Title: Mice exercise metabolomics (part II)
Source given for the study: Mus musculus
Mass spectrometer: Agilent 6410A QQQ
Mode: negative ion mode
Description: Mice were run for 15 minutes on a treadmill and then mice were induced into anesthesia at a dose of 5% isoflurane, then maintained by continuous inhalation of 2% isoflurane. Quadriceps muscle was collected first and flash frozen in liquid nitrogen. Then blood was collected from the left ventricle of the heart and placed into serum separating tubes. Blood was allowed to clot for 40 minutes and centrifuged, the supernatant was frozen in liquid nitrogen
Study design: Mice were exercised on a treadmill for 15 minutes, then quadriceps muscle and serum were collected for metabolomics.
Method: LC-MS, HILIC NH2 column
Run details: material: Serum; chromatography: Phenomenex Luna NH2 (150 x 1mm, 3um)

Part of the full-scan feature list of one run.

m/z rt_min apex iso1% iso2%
521.424 13.12 7.6e3 38 -
519.409 13.14 7.2e3 37 -
517.394 13.14 6.9e3 40 -
495.411 13.15 1.1e4 34 -
473.367 13.15 7.2e3 31 -
400.872 13.42 9.7e3 - -
334.901 13.45 1.0e4 - -
294.908 13.49 1.8e4 - -
188.944 13.54 3.4e4 - -
228.936 13.59 1.5e4 - -
116.967 13.65 6.9e3 - -
122.972 13.72 1.3e4 - -
172.962 13.77 1.1e4 - -
310.883 14.05 9.0e3 - -
207.076 14.05 8.3e3 - -
537.420 14.15 9.4e3 38 -
194.051 14.17 7.6e3 - -
445.336 14.20 7.7e3 - -
204.919 14.24 1.9e4 - -
326.858 14.37 7.1e3 - -
220.892 14.39 1.2e4 - -
467.379 14.47 1.5e4 32 -
138.947 14.57 9.1e3 - -
220.894 14.77 1.6e4 - -
996.012 14.94 7.3e3 - -
238.084 15.05 1.8e4 29 -
188.942 15.15 7.8e3 - -
175.049 15.17 1.8e4 - -
172.962 15.22 1.6e4 - -
365.274 15.22 7.7e3 30 -
254.628 15.24 1.3e4 30 -
224.068 15.25 5.0e4 24 -
225.071 15.25 1.3e4 22 -
207.075 15.25 9.6e3 20 11
154.952 15.25 8.7e3 - -
255.636 15.29 1.1e4 36 -
980.017 15.30 3.8e4 23 -
246.080 15.30 8.9e3 29 -
285.205 15.35 9.5e3 22 -
263.114 15.35 6.9e3 - -
980.988 15.37 8.9e3 26 -
519.014 15.39 9.6e3 15 -
243.159 15.39 7.8e3 - -
257.175 15.39 7.2e3 - -
497.033 15.40 6.4e4 12 -
495.031 15.40 2.9e4 - -
496.032 15.40 2.9e4 - -
215.071 15.40 1.9e4 10 -
484.945 15.40 1.2e4 - -
724.988 15.45 7.1e3 - -
740.962 15.47 1.4e4 - -
267.124 15.49 2.9e4 16 -
390.998 15.52 7.9e3 - -
351.009 15.54 1.3e5 13 -
703.008 15.54 2.0e4 - -
524.003 15.57 1.2e4 - -
516.017 15.59 9.9e3 - -
995.983 15.59 7.0e3 - -
718.981 15.62 3.1e4 - -
505.026 15.62 1.8e4 - -
340.017 15.62 1.0e4 30 -
239.093 15.65 3.1e4 16 -
239.036 15.67 9.4e3 - -
505.528 15.67 7.2e3 - -
164.517 15.69 8.6e3 33 -
1033.024 15.70 7.3e3 - -
681.028 15.72 5.1e4 29 -
486.048 15.75 7.5e3 33 -
164.015 15.77 6.8e4 - -
670.036 15.79 1.1e4 33 -
1048.998 15.79 1.1e4 - -
1011.045 15.79 1.0e4 - -
311.018 15.79 9.3e3 - -
247.094 15.79 7.8e3 - -
292.085 15.80 5.6e4 20 2
329.028 15.84 5.5e5 11 3
284.031 15.84 1.4e4 - -
291.083 15.85 4.9e5 - -
333.021 15.87 1.3e4 - -
659.048 15.89 8.1e4 24 8
1027.019 15.89 9.4e3 - -
494.037 15.90 2.1e4 39 -
283.024 15.90 1.3e4 - -
678.023 15.90 8.7e3 49 -
989.067 15.92 7.7e3 44 -
700.003 15.92 7.3e3 69 -
719.983 15.97 8.8e3 - -
697.000 15.99 5.4e4 24 13
734.954 15.99 1.8e4 28 23
513.014 15.99 1.6e4 - -
348.004 15.99 7.9e3 18 -
406.974 16.00 8.6e3 - -
366.982 16.02 1.2e5 12 10
756.936 16.02 1.1e4 31 25
643.072 16.05 2.4e4 37 23
335.032 16.07 1.3e4 29 22
665.052 16.07 1.2e4 45 40
156.025 16.07 6.9e3 31 -
313.051 16.09 1.3e5 24 18
674.029 16.10 3.3e4 25 8
711.986 16.12 2.2e4 - -
733.966 16.14 1.4e4 - -
771.920 16.14 6.9e3 - -
226.988 16.15 1.2e4 - -
171.501 16.15 7.6e3 - -
344.004 16.17 3.9e5 11 2
689.007 16.17 5.4e4 23 7
365.985 16.17 4.0e4 - -
726.962 16.17 3.6e4 26 14
710.989 16.17 1.9e4 - -
748.943 16.17 1.2e4 75 -
254.010 16.17 1.1e4 - -
840.035 16.17 7.1e3 - -
533.991 16.17 7.0e3 - -
497.038 16.19 1.7e5 12 2
496.037 16.19 7.2e4 - -
495.035 16.19 7.1e4 - -
381.958 16.19 6.9e4 - -
842.039 16.19 1.6e4 26 8
519.018 16.19 1.0e4 17 -
879.994 16.19 1.0e4 27 15
841.038 16.19 8.2e3 - -
864.019 16.19 7.1e3 - -
534.992 16.20 1.7e4 17 10
532.989 16.20 7.6e3 - -
658.055 16.25 2.5e4 - -
764.917 16.25 9.9e3 27 -
717.991 16.25 8.2e3 - -
313.060 16.27 8.6e4 - -
381.967 16.27 6.8e4 - -
345.015 16.27 4.0e4 - -
365.993 16.27 3.9e4 - -
696.010 16.27 2.9e4 - -
680.036 16.27 1.1e4 - -
335.042 16.27 1.0e4 - -
330.041 16.27 7.2e3 - -
133.026 16.32 4.7e4 5 -
137.039 16.32 3.5e4 - -
117.031 16.32 2.1e4 - -
119.030 16.32 1.1e4 - -
115.015 16.32 1.1e4 - -
147.041 16.32 9.6e3 - -
692.009 16.32 7.3e3 31 40
347.011 16.34 4.2e4 13 41
175.041 16.34 2.3e4 9 9
384.967 16.34 9.7e3 13 43
87.019 16.34 7.1e3 - -
368.992 16.34 7.0e3 11 47
265.052 16.35 8.6e3 - -
356.999 16.37 8.3e3 11 -
353.005 16.39 2.0e4 - -
129.030 16.39 1.2e4 - -
138.981 16.39 7.1e3 - -
355.001 16.40 1.1e4 - -
134.923 16.42 1.3e4 - -
479.930 16.42 1.0e4 - -
427.001 16.42 8.0e3 18 -
292.090 16.44 1.5e4 17 -
329.035 16.45 3.1e4 15 -
353.002 16.45 1.7e4 - -
254.988 16.49 1.4e4 - -
361.078 16.54 1.7e4 - -
351.015 16.54 1.4e4 - -
346.057 16.54 1.3e4 19 -
366.991 16.54 1.3e4 - -
165.025 16.60 6.0e4 9 1
121.035 16.60 5.6e4 9 -
981.018 16.60 8.4e3 - -
172.963 16.62 1.8e4 - -
175.048 16.64 1.4e4 14 -
154.953 16.64 8.8e3 - -
207.075 16.64 7.8e3 - -
112.944 16.67 1.4e4 - -
112.942 16.69 1.6e4 - -
141.022 16.69 9.0e3 8 -
295.035 16.72 7.1e3 - -
207.073 16.84 6.9e3 - -
980.016 16.90 3.6e4 - -
232.909 16.94 7.4e3 - -
174.951 16.95 2.4e4 - -
577.904 17.05 7.1e3 21 18
479.934 17.07 1.8e4 14 12
501.916 17.07 9.7e3 20 22
441.978 17.09 2.6e4 13 -
353.001 17.09 1.3e4 - -
463.960 17.09 1.2e4 23 7
291.085 17.10 2.1e5 12 2
165.022 17.10 9.7e3 - -
261.074 17.12 1.7e4 12 -
226.989 17.15 1.0e4 - -
313.052 17.17 2.3e4 - -
171.502 17.17 7.8e3 19 -
690.011 17.19 1.8e4 25 7
344.007 17.20 4.3e5 12 2
381.962 17.20 7.9e4 - -
726.963 17.20 5.5e4 26 13
732.970 17.20 9.1e3 - -
658.056 17.20 8.1e3 40 -
383.962 17.20 7.6e3 - -
995.992 17.20 6.9e3 - -
365.988 17.22 5.9e4 - -
710.989 17.22 3.7e4 28 8
748.944 17.22 2.2e4 27 14
786.900 17.22 1.2e4 28 23
226.992 17.22 1.0e4 - -
1034.008 17.22 9.0e3 36 -
689.008 17.24 7.4e4 - -
770.926 17.24 8.7e3 39 20
696.012 17.24 8.4e3 - -
421.954 17.24 7.1e3 - -
764.917 17.25 1.4e4 - -
499.930 17.25 7.7e3 23 -
382.965 17.27 9.4e3 - -
194.911 17.34 2.1e4 20 -
979.997 17.35 3.7e4 23 6
313.058 17.35 2.4e4 - -
351.013 17.37 8.5e3 23 -
141.024 17.55 8.3e3 - -
347.047 17.84 1.0e4 - -
220.895 18.14 9.6e3 - -
154.952 18.24 1.7e4 - -
207.075 18.24 1.0e4 - -
204.921 18.25 8.4e3 - -
138.949 18.25 6.9e3 - -
220.893 18.29 9.7e3 - -
204.920 18.29 8.3e3 - -
172.963 18.30 3.2e4 - -
132.943 18.34 6.9e3 - -
250.964 18.45 7.4e3 - -
228.982 18.47 1.5e4 - -
213.007 18.47 8.9e3 - -
191.026 18.48 3.1e5 7 -
111.015 18.48 2.1e4 8 -
197.046 18.48 8.6e3 - -
129.026 18.57 3.1e4 6 -
85.035 18.57 9.3e3 6 -
129.024 18.58 3.0e4 7 -
173.013 18.58 2.2e4 - -
344.003 19.13 8.9e3 - -
426.029 19.18 8.7e3 14 -
204.920 19.45 6.9e3 - -
981.019 19.67 9.3e3 - -
980.017 19.85 4.0e4 - -
154.954 19.85 2.9e4 - -
996.012 19.87 7.3e3 - -
232.930 19.93 1.2e4 - -
175.050 20.18 2.7e4 - -
207.077 20.27 1.6e4 - -
210.921 20.33 8.1e3 - -
210.921 20.77 8.1e3 - -
172.963 20.92 6.2e4 - -
232.931 20.93 1.4e4 - -
136.944 21.78 1.1e4 - -
980.017 21.82 6.3e4 21 -
232.930 21.82 1.4e4 - -
996.011 21.82 1.2e4 23 -
173.965 21.82 7.6e3 - -
136.948 21.88 1.1e4 - -
154.959 21.92 4.3e4 - -
978.978 21.95 1.1e4 - -
980.017 21.97 5.2e4 - -
955.973 21.97 7.4e3 - -
175.052 22.10 2.4e4 - -
136.946 22.22 1.2e4 - -
336.907 22.30 7.4e3 - -
210.923 22.30 7.0e3 - -
116.970 22.85 6.9e3 - -
194.946 22.92 8.8e3 - -
194.947 24.38 8.9e3 - -
336.906 24.52 1.6e4 - -
996.011 24.77 8.9e3 - -
981.019 24.78 1.1e4 - -
194.949 24.83 8.7e3 - -
174.964 25.00 9.5e3 8 -
173.966 25.03 1.2e4 - -
155.955 25.07 7.2e3 - -
172.965 25.27 1.1e5 - -
232.932 25.33 3.1e4 - -
154.955 25.35 6.3e4 - -
207.077 25.48 1.7e4 - -
292.899 25.87 1.9e4 - -
136.944 25.88 1.7e4 - -
310.909 25.97 9.7e3 - -
396.872 26.20 8.6e3 - -
194.947 26.22 9.4e3 - -
154.960 26.68 5.6e4 - -
119.037 26.90 7.6e3 - -
154.957 26.93 4.0e4 - -
119.031 26.98 7.8e3 - -
136.948 27.00 1.1e4 - -
227.212 27.00 9.8e3 - -
255.241 27.02 3.5e4 18 -
232.933 27.65 9.7e3 - -
248.983 31.47 7.3e3 - -
283.272 31.62 8.7e3 - -
248.981 32.78 7.5e3 - -
248.981 34.02 7.0e3 - -
